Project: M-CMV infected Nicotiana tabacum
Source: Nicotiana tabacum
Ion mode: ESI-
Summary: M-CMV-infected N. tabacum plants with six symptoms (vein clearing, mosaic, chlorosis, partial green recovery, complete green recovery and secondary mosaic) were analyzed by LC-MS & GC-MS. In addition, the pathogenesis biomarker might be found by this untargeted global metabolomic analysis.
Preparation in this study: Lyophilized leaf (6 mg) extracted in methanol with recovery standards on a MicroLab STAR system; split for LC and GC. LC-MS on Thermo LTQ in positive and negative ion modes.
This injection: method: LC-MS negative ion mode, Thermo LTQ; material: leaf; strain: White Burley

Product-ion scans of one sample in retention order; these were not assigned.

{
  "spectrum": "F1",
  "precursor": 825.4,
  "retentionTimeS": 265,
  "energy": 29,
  "peaks": [[793.4,100],[794.4,30]]
}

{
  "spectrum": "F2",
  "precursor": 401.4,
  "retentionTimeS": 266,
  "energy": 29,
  "peaks": [[385.2,100],[386.3,6]]
}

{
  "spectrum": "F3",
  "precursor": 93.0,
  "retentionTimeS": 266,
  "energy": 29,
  "peaks": [[60.0,1],[62.0,1],[92.7,100]]
}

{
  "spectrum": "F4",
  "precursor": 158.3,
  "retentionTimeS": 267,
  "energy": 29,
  "peaks": [[112.9,1],[115.0,1],[158.1,100]]
}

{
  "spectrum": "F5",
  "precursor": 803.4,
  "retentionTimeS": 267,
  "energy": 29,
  "peaks": [[727.4,3],[771.4,100],[772.4,34]]
}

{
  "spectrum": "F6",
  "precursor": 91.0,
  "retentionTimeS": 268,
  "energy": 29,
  "peaks": [[60.0,1],[70.9,1],[90.8,100]]
}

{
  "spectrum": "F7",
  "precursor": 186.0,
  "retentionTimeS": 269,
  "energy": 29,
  "peaks": [[89.0,7],[89.9,13],[90.9,14],[91.9,30],[92.8,20],[102.9,6],[104.1,6],[115.0,6],[115.9,19],[117.0,13],[122.0,16],[122.8,15],[123.9,45],[124.9,24],[134.8,10],[135.8,10],[141.0,18],[142.1,8],[146.0,9],[146.9,54],[147.9,41],[149.0,13],[154.2,6],[155.0,18],[165.3,10],[166.1,41],[167.0,100],[168.0,45]]
}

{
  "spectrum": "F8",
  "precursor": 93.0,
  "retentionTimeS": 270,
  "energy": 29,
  "peaks": [[90.9,1],[92.8,100]]
}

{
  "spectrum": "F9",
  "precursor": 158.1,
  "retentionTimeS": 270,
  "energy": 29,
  "peaks": [[112.9,1],[138.9,1],[158.1,100]]
}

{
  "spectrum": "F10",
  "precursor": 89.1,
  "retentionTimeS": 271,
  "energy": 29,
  "peaks": [[70.9,1],[88.8,100]]
}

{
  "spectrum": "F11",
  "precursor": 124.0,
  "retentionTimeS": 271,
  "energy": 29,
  "peaks": [[61.6,100],[79.6,74],[90.8,10],[91.7,4],[92.9,2],[104.0,6],[104.9,23],[106.1,3],[123.8,52]]
}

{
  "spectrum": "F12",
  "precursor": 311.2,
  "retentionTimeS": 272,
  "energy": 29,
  "peaks": [[267.1,82],[268.1,14],[293.1,100],[294.2,21]]
}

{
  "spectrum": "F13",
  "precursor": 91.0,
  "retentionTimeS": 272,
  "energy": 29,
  "peaks": [[72.0,1],[90.8,100]]
}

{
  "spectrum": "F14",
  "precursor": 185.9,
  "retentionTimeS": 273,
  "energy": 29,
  "peaks": [[88.9,7],[90.0,14],[90.8,17],[91.9,26],[92.8,13],[104.0,4],[110.6,6],[115.8,17],[117.1,7],[120.9,4],[121.9,12],[122.8,9],[123.8,31],[124.9,24],[134.9,6],[139.9,4],[140.9,17],[142.1,4],[145.8,8],[146.9,30],[147.9,34],[148.9,14],[155.0,9],[165.9,34],[167.0,100],[167.9,30],[170.8,5],[186.0,10]]
}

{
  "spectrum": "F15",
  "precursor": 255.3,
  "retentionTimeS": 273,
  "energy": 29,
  "peaks": [[80.6,2],[120.1,2],[171.1,3],[171.9,3],[175.0,3],[177.0,4],[181.8,4],[183.1,2],[192.1,2],[193.0,10],[194.2,2],[195.1,2],[196.2,2],[197.0,3],[209.8,6],[211.2,25],[212.1,3],[222.2,2],[224.7,2],[226.3,2],[227.0,4],[228.0,4],[228.7,2],[235.9,4],[237.2,31],[241.0,2],[249.3,6],[255.2,100]]
}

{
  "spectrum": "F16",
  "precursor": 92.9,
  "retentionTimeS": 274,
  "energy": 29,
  "peaks": [[92.7,100]]
}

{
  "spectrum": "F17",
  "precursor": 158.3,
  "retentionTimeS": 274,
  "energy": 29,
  "peaks": [[111.9,1],[112.9,1],[114.8,3],[158.1,100]]
}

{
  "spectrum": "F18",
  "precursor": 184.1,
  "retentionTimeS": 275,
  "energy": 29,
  "peaks": [[88.9,73],[89.8,18],[90.9,10],[91.9,20],[110.8,11],[115.0,19],[116.0,8],[119.7,13],[120.9,22],[121.8,12],[122.9,14],[123.9,19],[131.9,12],[132.8,14],[138.9,28],[139.9,12],[141.0,22],[145.0,11],[146.1,39],[147.0,38],[154.0,11],[155.0,18],[163.9,8],[164.9,83],[166.0,100],[167.2,16],[170.9,14],[184.2,9]]
}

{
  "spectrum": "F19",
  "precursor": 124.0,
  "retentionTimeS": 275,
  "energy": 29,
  "peaks": [[59.8,7],[61.8,100],[79.6,70],[90.9,5],[91.9,8],[92.8,7],[94.9,3],[96.8,3],[103.8,3],[104.7,22],[106.0,5],[123.9,77]]
}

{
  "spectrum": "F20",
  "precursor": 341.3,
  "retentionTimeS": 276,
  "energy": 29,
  "peaks": [[125.0,3],[171.0,14],[185.1,3],[193.0,22],[197.1,2],[202.9,3],[209.1,4],[211.1,30],[212.2,6],[221.2,4],[225.0,71],[226.1,6],[238.0,3],[243.1,100],[244.2,13],[253.1,15],[272.2,6],[273.3,10],[291.1,42],[292.2,7],[297.1,2],[305.2,11],[306.2,4],[309.2,12],[322.3,4],[323.4,18],[324.3,3],[329.0,2]]
}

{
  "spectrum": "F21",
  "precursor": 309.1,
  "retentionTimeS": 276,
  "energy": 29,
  "peaks": [[171.0,9],[291.2,100]]
}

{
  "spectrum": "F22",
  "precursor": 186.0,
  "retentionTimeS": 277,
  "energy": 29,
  "peaks": [[88.9,8],[89.9,10],[90.8,20],[91.8,32],[92.9,17],[110.7,5],[115.9,15],[116.7,12],[121.9,11],[122.9,18],[123.9,44],[125.0,23],[133.8,7],[134.9,14],[135.8,8],[140.9,17],[141.9,5],[143.0,6],[145.8,17],[146.9,39],[147.9,45],[149.0,14],[154.1,7],[155.0,9],[166.0,43],[166.9,100],[168.0,42],[186.1,14]]
}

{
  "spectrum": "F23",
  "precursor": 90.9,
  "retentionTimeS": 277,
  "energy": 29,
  "peaks": [[89.9,15],[90.9,100]]
}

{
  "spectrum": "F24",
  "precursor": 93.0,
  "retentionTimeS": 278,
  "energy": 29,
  "peaks": [[91.9,4],[92.8,100]]
}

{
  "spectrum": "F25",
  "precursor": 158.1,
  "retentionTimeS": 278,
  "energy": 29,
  "peaks": [[111.8,1],[113.0,1],[138.9,1],[158.1,100]]
}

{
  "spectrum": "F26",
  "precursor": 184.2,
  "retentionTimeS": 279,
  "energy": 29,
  "peaks": [[87.9,9],[88.9,60],[89.8,18],[90.9,21],[91.8,17],[92.7,11],[110.9,9],[114.8,15],[115.7,18],[119.8,14],[120.8,22],[122.9,9],[124.0,20],[131.7,10],[133.0,11],[135.9,9],[138.9,33],[140.0,25],[141.0,37],[144.8,20],[145.9,30],[146.9,42],[148.0,16],[154.0,8],[165.0,72],[165.9,100],[166.9,13],[170.7,26]]
}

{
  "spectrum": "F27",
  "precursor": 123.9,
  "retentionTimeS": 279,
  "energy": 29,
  "peaks": [[59.7,3],[61.7,100],[75.9,2],[79.0,11],[79.7,54],[90.4,3],[91.0,6],[91.9,4],[92.9,2],[96.6,2],[103.9,6],[104.8,20],[108.0,3],[123.9,50]]
}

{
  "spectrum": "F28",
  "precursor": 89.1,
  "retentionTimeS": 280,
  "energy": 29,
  "peaks": [[87.9,8],[88.8,100]]
}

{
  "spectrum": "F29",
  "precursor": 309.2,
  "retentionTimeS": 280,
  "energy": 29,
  "peaks": [[211.0,11],[291.2,100],[292.2,2]]
}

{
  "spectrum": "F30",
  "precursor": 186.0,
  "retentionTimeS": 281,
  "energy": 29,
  "peaks": [[89.9,14],[90.8,23],[91.8,25],[92.9,16],[93.9,7],[109.6,6],[114.9,9],[115.8,15],[117.0,9],[120.7,8],[121.9,10],[122.8,14],[123.8,44],[124.8,23],[135.0,15],[139.8,5],[141.0,16],[142.2,5],[145.9,10],[146.9,58],[147.8,50],[148.9,20],[155.0,16],[164.9,5],[166.1,53],[167.0,100],[168.0,42],[186.1,9]]
}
